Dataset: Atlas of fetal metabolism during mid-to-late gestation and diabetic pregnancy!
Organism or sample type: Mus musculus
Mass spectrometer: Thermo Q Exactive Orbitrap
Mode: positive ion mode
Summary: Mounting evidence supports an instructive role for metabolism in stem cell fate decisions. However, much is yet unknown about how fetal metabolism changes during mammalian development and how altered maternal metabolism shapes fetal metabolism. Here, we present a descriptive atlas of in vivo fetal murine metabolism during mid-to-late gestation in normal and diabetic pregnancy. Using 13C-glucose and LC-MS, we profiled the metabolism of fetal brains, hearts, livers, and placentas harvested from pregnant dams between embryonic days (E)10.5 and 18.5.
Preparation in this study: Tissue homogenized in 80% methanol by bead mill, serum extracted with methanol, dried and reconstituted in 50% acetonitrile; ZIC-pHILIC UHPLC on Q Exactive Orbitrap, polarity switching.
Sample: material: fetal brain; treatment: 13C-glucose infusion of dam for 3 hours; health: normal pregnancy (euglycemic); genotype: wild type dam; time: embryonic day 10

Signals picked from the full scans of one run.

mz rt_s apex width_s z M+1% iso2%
668.126 448 1.4e5 15 1 66 -
73.790 448 1.3e5 18 - - -
130.065 448 1.3e5 12 - - -
334.065 448 1.2e5 18 - - -
296.115 448 1.2e5 36 - - -
171.076 451 1.8e5 30 - - -
92.017 451 1.2e5 21 - - -
116.034 451 7.1e4 21 - - -
147.028 454 2.4e5 21 - - -
169.058 454 2.2e5 18 - - -
147.125 454 2.0e5 15 - - -
321.114 454 1.3e5 24 - - -
87.056 454 8.8e4 21 - - -
302.145 454 8.5e4 18 - - -
172.116 454 7.3e4 18 - - -
189.123 454 6.3e4 18 - - -
252.143 454 6.1e4 15 - - -
110.014 454 3.8e4 12 - - -
433.104 457 2.3e5 15 - - -
156.069 457 1.1e5 15 - - -
155.042 457 1.1e5 12 - - -
173.091 457 7.1e4 15 - - -
245.112 457 4.9e4 15 - - -
112.050 457 4.9e4 15 - - -
219.097 460 2.4e5 18 - - -
220.081 460 2.0e5 18 - - -
157.073 460 1.6e5 27 - - -
146.092 460 1.4e5 15 - - -
146.165 460 8.6e4 21 - - -
204.133 460 7.9e4 15 - - -
256.165 460 7.2e4 12 - - -
768.119 460 5.9e4 15 - - -
234.076 460 5.8e4 12 - - -
323.144 460 5.0e4 12 - - -
519.177 463 2.4e5 15 - - -
161.128 463 1.7e5 18 - - -
156.054 463 1.5e5 18 - - -
156.097 463 1.4e5 27 - - -
212.060 463 1.0e5 18 - - -
214.098 463 9.2e4 18 - - -
309.128 463 9.1e4 33 - - -
179.048 463 8.8e4 18 - - -
112.087 463 7.0e4 509 - - -
76.021 463 6.1e4 12 - - -
86.060 466 2.5e5 21 - - -
513.137 466 2.2e5 15 - - -
148.039 466 1.8e5 15 - - -
359.146 466 1.3e5 34 - - -
233.076 466 1.0e5 15 - - -
265.023 466 8.0e4 12 - - -
288.074 466 7.3e4 15 - - -
87.044 469 3.1e5 21 - - -
315.142 469 2.6e5 21 - - -
629.250 469 9.8e4 21 - - -
148.054 472 2.7e5 21 - - -
149.057 472 2.2e5 21 - - -
148.012 472 1.6e5 18 - - -
184.031 472 1.6e5 24 - - -
86.096 472 1.5e5 27 - - -
148.047 472 1.3e5 18 - - -
150.046 472 6.6e4 21 - - -
104.062 472 5.3e4 27 - - -
102.055 475 3.1e5 27 - - -
353.107 475 1.9e5 28 - - -
339.107 475 1.6e5 15 - - -
283.281 475 9.9e4 33 - - -
263.049 475 9.5e4 18 - - -
104.106 475 7.6e4 15 - - -
98.981 475 7.4e4 21 - - -
102.128 475 4.6e4 37 - - -
85.048 475 4.4e4 30 - - -
184.271 478 3.0e5 31 - - -
367.157 478 2.9e5 12 - - -
367.056 478 2.7e5 18 - - -
578.225 478 2.6e5 18 - - -
185.047 478 2.0e5 21 - - -
203.114 478 2.0e5 21 - - -
91.784 478 1.3e5 21 - - -
80.973 478 1.1e5 21 - - -
149.043 478 9.2e4 18 - - -
103.058 478 9.1e4 18 - - -
264.089 478 9.0e4 37 - - -
263.054 478 8.8e4 56 - - -
71.073 478 8.6e4 18 - - -
433.330 478 8.2e4 37 - - -
377.150 478 7.2e4 24 - - -
184.273 481 2.8e5 21 - - -
378.123 481 1.3e5 15 - - -
148.109 481 8.7e4 15 - - -
421.110 481 6.4e4 21 - - -
297.587 484 1.6e5 24 - - -
336.139 484 1.5e5 12 - - -
175.108 484 1.1e5 19 - - -
285.118 484 9.9e4 15 - - -
384.113 484 9.2e4 15 - - -
90.092 484 3.3e4 19 - - -
116.071 487 3.1e5 46 - - -
428.177 487 3.0e5 15 1 22 -
222.028 487 2.0e5 34 - - -
359.167 487 1.4e5 12 - - -
351.109 487 1.3e5 15 - - -
381.102 487 1.3e5 15 - - -
345.141 487 7.6e4 9 - - -
80.973 487 7.5e4 9 - - -
163.073 487 6.9e4 12 - - -
191.164 487 6.7e4 197 - - -
417.142 487 6.5e4 12 - - -
485.127 487 5.5e4 12 - - -
125.071 487 4.1e4 210 - - -
159.076 490 2.2e5 22 - - -
404.160 490 1.6e5 22 - - -
162.052 490 1.3e5 22 - - -
116.034 490 1.0e5 16 - - -
184.111 490 1.0e5 22 - - -
88.040 490 9.7e4 16 - - -
264.047 490 8.9e4 56 - - -
162.083 490 8.0e4 22 - - -
156.069 490 6.8e4 19 - - -
164.091 490 6.7e4 19 - - -
301.126 490 5.8e4 12 - - -
154.044 490 4.3e4 513 - - -
98.060 490 2.9e4 16 - - -
402.153 493 3.1e5 22 1 36 -
373.163 493 1.7e5 22 - - -
249.053 493 1.2e5 19 - - -
298.095 493 1.0e5 22 - - -
250.092 493 8.7e4 19 - - -
111.055 493 4.8e4 67 - - -
245.060 496 2.3e5 19 2 17 -
511.095 496 1.4e5 13 - - -
156.055 496 1.2e5 44 - - -
378.068 496 1.0e5 13 - - -
156.083 496 8.8e4 41 - - -
195.003 496 6.6e4 12 - - -
302.062 496 6.3e4 16 - - -
156.127 496 4.7e4 12 - - -
187.018 496 4.2e4 19 - - -
329.148 496 3.6e4 13 - - -
264.054 496 3.4e4 29 - - -
308.063 496 3.2e4 12 - - -
308.081 496 2.2e4 25 - - -
306.074 500 1.6e5 22 - - -
431.071 500 1.6e5 15 - - -
282.117 500 9.2e4 15 - - -
360.149 500 8.1e4 56 - - -
560.077 500 7.6e4 16 - - -
164.055 500 7.3e4 15 - - -
190.047 500 4.6e4 15 - - -
176.030 500 4.5e4 19 - - -
260.087 500 4.4e4 15 - - -
188.175 500 4.4e4 44 - - -
279.128 500 3.5e4 12 - - -
210.060 500 3.5e4 57 - - -
161.092 500 2.9e4 12 - - -
171.095 500 2.4e4 35 - - -
83.061 500 2.0e4 129 - - -
205.081 503 2.5e5 22 1 8 -
159.112 503 8.1e4 53 - - -
519.177 503 7.0e4 35 - - -
373.110 503 6.8e4 12 - - -
288.064 503 6.6e4 19 - - -
384.055 503 5.4e4 12 - - -
112.051 503 5.1e4 19 - - -
359.095 503 3.8e4 16 - - -
134.081 503 2.7e4 38 - - -
106.086 503 2.6e4 256 - - -
224.185 503 2.6e4 593 - - -
101.071 503 2.5e4 140 - - -
118.068 503 1.4e4 198 - - -
234.024 506 3.1e5 22 - - -
445.059 506 2.0e5 19 - - -
184.007 506 1.7e5 28 - - -
216.014 506 1.2e5 19 - - -
184.055 506 1.2e5 22 - - -
606.143 506 8.5e4 16 - - -
473.134 506 5.1e4 28 - - -
442.184 506 3.7e4 16 - - -
249.998 506 3.2e4 16 - - -
212.069 506 2.9e4 13 - - -
192.049 506 2.7e4 58 - - -
401.246 506 2.5e4 124 - - -
173.092 506 2.2e4 127 - - -
165.113 506 2.2e4 126 - - -
116.107 506 1.4e4 54 - - -
213.040 509 2.9e5 16 - - -
172.071 509 1.5e5 22 - - -
845.148 509 1.4e5 13 - - -
283.281 509 1.2e5 32 - - -
519.125 509 1.1e5 22 1 25 -
192.159 509 1.1e5 16 - - -
325.042 509 1.0e5 19 - - -
656.095 509 9.8e4 13 - - -
280.262 509 9.7e4 22 - - -
367.111 509 7.9e4 22 - - -
483.044 509 7.1e4 13 - - -
132.102 509 5.8e4 135 - - -
628.123 509 5.5e4 22 - - -
299.304 509 5.0e4 41 - - -
455.074 509 4.3e4 16 - - -
256.263 509 4.2e4 140 - - -
841.103 509 3.9e4 13 - - -
340.027 509 3.8e4 25 - - -
180.086 509 3.2e4 19 - - -
280.161 509 2.5e4 160 - - -
275.038 509 2.5e4 13 - - -
343.122 509 2.3e4 19 - - -
284.294 509 2.1e4 51 - - -
191.110 509 2.0e4 113 - - -
630.130 509 1.9e4 16 - - -
166.064 509 1.7e4 16 - - -
819.122 512 3.1e5 16 1 31 19
168.029 512 2.3e5 19 1 10 -
191.066 512 2.0e5 19 - - -
290.019 512 2.0e5 16 - - -
212.008 512 2.0e5 16 - - -
212.084 512 1.8e5 34 - - -
212.061 512 1.7e5 44 - - -
315.105 512 1.1e5 16 - - -
211.961 512 9.0e4 16 - - -
195.016 512 8.1e4 19 - - -
228.195 512 6.2e4 586 - - -
260.052 512 6.2e4 19 - - -
614.107 512 6.0e4 19 - - -
630.069 512 5.8e4 22 - - -
212.112 512 5.4e4 31 - - -
257.041 512 5.2e4 19 - - -
422.034 512 4.9e4 19 - - -
195.087 512 4.3e4 573 - - -
212.026 512 4.1e4 16 - - -
138.055 512 3.8e4 22 - - -
382.147 512 3.6e4 16 - - -
255.064 512 3.1e4 22 - - -
380.190 512 2.9e4 570 - - -
329.004 512 2.9e4 329 - - -
631.133 512 2.8e4 13 - - -
246.133 512 2.5e4 41 - - -
176.066 512 2.2e4 19 - - -
189.113 512 2.2e4 124 - - -
156.087 512 2.1e4 22 - - -
279.100 512 1.5e4 38 - - -
93.065 512 1.5e4 67 - - -
235.092 515 2.2e5 19 1 7 -
564.096 515 2.1e5 13 - - -
639.070 515 1.2e5 16 1 34 -
146.027 515 1.1e5 35 - - -
213.094 515 1.1e5 57 - - -
212.079 515 9.5e4 28 - - -
615.152 515 8.6e4 19 - - -
212.115 515 6.3e4 28 - - -
431.045 515 5.1e4 22 1 39 -
491.031 515 4.3e4 16 - - -
613.103 515 4.1e4 19 - - -
156.063 515 3.0e4 22 - - -
348.069 515 2.9e4 41 - - -
272.087 515 2.9e4 22 - - -
148.033 515 2.7e4 28 - - -
141.113 515 2.3e4 602 - - -
150.058 515 2.1e4 90 - - -
166.086 515 2.0e4 116 - - -
168.065 515 1.8e4 31 - - -
308.030 515 1.7e4 28 - - -
450.017 515 1.6e4 19 - - -
129.066 515 1.5e4 103 - - -
439.209 515 1.5e4 19 - - -
342.201 515 1.5e4 22 - - -
212.105 518 1.3e5 39 - - -
749.105 518 1.2e5 16 1 25 -
375.043 518 9.6e4 16 - - -
382.133 518 3.3e4 22 - - -
433.052 518 2.8e4 22 - - -
262.068 518 2.5e4 16 - - -
175.082 518 2.3e4 19 - - -
171.087 518 1.9e4 28 - - -
325.091 522 2.9e5 13 - - -
494.080 522 2.6e5 13 - - -
234.076 522 2.5e5 41 - - -
212.012 522 1.1e5 19 - - -
569.054 522 1.0e5 19 - - -
220.003 522 8.4e4 16 - - -
156.070 522 8.3e4 19 - - -
156.024 522 7.8e4 41 - - -
158.081 522 7.2e4 116 - - -
250.050 522 6.1e4 19 - - -
890.124 522 5.8e4 13 - - -
241.048 522 4.8e4 19 - - -
710.072 522 4.3e4 13 - - -
156.090 522 3.8e4 25 - - -
382.199 522 3.1e4 25 - - -
245.041 522 2.4e4 13 - - -
236.073 522 1.6e4 28 - - -
173.136 522 1.6e4 104 - - -
415.210 522 1.1e4 55 - - -
565.082 525 2.2e5 13 - - -
305.026 525 1.6e5 16 - - -
142.044 525 1.2e5 22 - - -
446.045 525 9.7e4 13 - - -
156.099 525 9.6e4 25 - - -
141.980 525 7.4e4 19 - - -
156.071 525 7.0e4 13 - - -
143.023 525 4.4e4 22 - - -
327.007 525 3.4e4 159 - - -
156.102 525 2.7e4 123 - - -
261.119 525 2.3e4 16 - - -
449.108 525 2.3e4 16 - - -
170.117 525 2.1e4 577 - - -
142.017 525 1.8e4 16 - - -
211.849 525 1.5e4 81 - - -
262.102 528 3.1e5 19 1 13 -
276.154 528 1.5e5 22 - - -
268.102 528 1.3e5 22 1 14 -
639.122 528 3.9e4 19 - - -
403.002 528 3.3e4 12 - - -
308.071 528 2.0e4 32 - - -
308.150 528 1.9e4 65 - - -
297.095 528 1.7e4 19 - - -
169.024 528 1.3e4 19 - - -
248.076 531 1.3e5 16 1 23 -
142.007 531 9.4e4 12 - - -
221.076 531 7.7e4 16 - - -
261.984 531 6.2e4 16 - - -
205.034 531 5.2e4 25 - - -
142.071 531 5.0e4 22 - - -
379.935 531 4.7e4 13 - - -
359.960 531 3.8e4 13 - - -
179.982 531 3.3e4 22 - - -
183.149 531 3.0e4 29 - - -
349.053 531 2.7e4 16 - - -
259.092 531 2.2e4 16 - - -
212.119 531 1.9e4 45 - - -
136.096 531 1.6e4 16 - - -
167.106 531 1.2e4 23 - - -
338.075 534 2.1e5 19 1 9 -
338.085 534 1.4e5 36 - - -
502.943 534 1.1e5 13 - - -
240.002 534 5.9e4 13 - - -
481.883 534 5.2e4 16 - - -
557.877 534 4.1e4 13 - - -
141.982 534 4.1e4 16 - - -
248.086 534 4.0e4 19 - - -
457.924 534 3.6e4 16 - - -
337.978 534 3.5e4 13 - - -
443.941 534 3.2e4 13 - - -
146.044 534 2.7e4 16 - - -
220.081 534 2.5e4 16 - - -
655.854 534 2.2e4 13 - - -
223.074 534 2.0e4 16 - - -
198.112 534 1.6e4 111 - - -
226.107 534 1.4e4 132 - - -
200.018 534 1.0e4 13 - - -
144.982 537 2.3e5 26 - - -
335.072 537 1.8e5 19 - - -
146.980 537 1.0e5 23 - - -
203.006 537 7.7e4 29 - - -
184.024 537 7.7e4 19 - - -
218.983 537 4.5e4 42 - - -
88.112 537 3.7e4 26 - - -
300.982 537 3.6e4 20 - - -
706.081 537 2.9e4 33 - - -
617.695 537 2.8e4 49 - - -
270.063 537 1.9e4 16 - - -
316.960 537 1.9e4 36 - - -
160.133 537 1.3e4 195 - - -
150.076 537 1.0e4 29 - - -
205.004 537 1.0e4 13 - - -
140.010 541 1.9e5 23 - - -
136.061 541 1.6e5 23 - - -
116.011 541 1.4e5 23 - - -
400.899 541 6.8e4 26 - - -
103.062 541 4.3e4 26 - - -
294.937 541 4.1e4 17 - - -
392.913 541 3.3e4 17 - - -
492.006 541 2.8e4 20 - - -
239.924 541 2.3e4 13 - - -
357.933 541 2.1e4 39 - - -
260.010 541 1.9e4 29 - - -
507.917 541 1.8e4 17 - - -
409.940 541 1.8e4 17 - - -
311.963 541 1.7e4 17 - - -
259.113 541 1.1e4 36 - - -
727.814 541 1.0e4 14 - - -
324.058 544 1.7e5 23 1 16 -
514.836 544 8.8e4 26 - - -
618.198 544 7.6e4 26 - - -
205.081 544 7.3e4 20 - - -
278.063 544 5.3e4 30 1 27 -
120.966 544 5.0e4 29 - - -
186.160 544 4.7e4 36 - - -
135.066 544 3.6e4 602 - - -
339.088 544 2.6e4 32 - - -
706.367 544 2.5e4 59 - - -
112.051 544 2.4e4 29 - - -
653.784 544 2.4e4 20 - - -
612.811 544 2.1e4 20 - - -
399.903 544 1.9e4 20 - - -
146.081 544 1.9e4 577 - - -
389.130 544 1.9e4 27 - - -
161.992 544 1.8e4 26 - - -
706.510 544 1.5e4 26 - - -
260.127 544 9.8e3 17 - - -
433.885 547 3.0e5 26 1 6 -
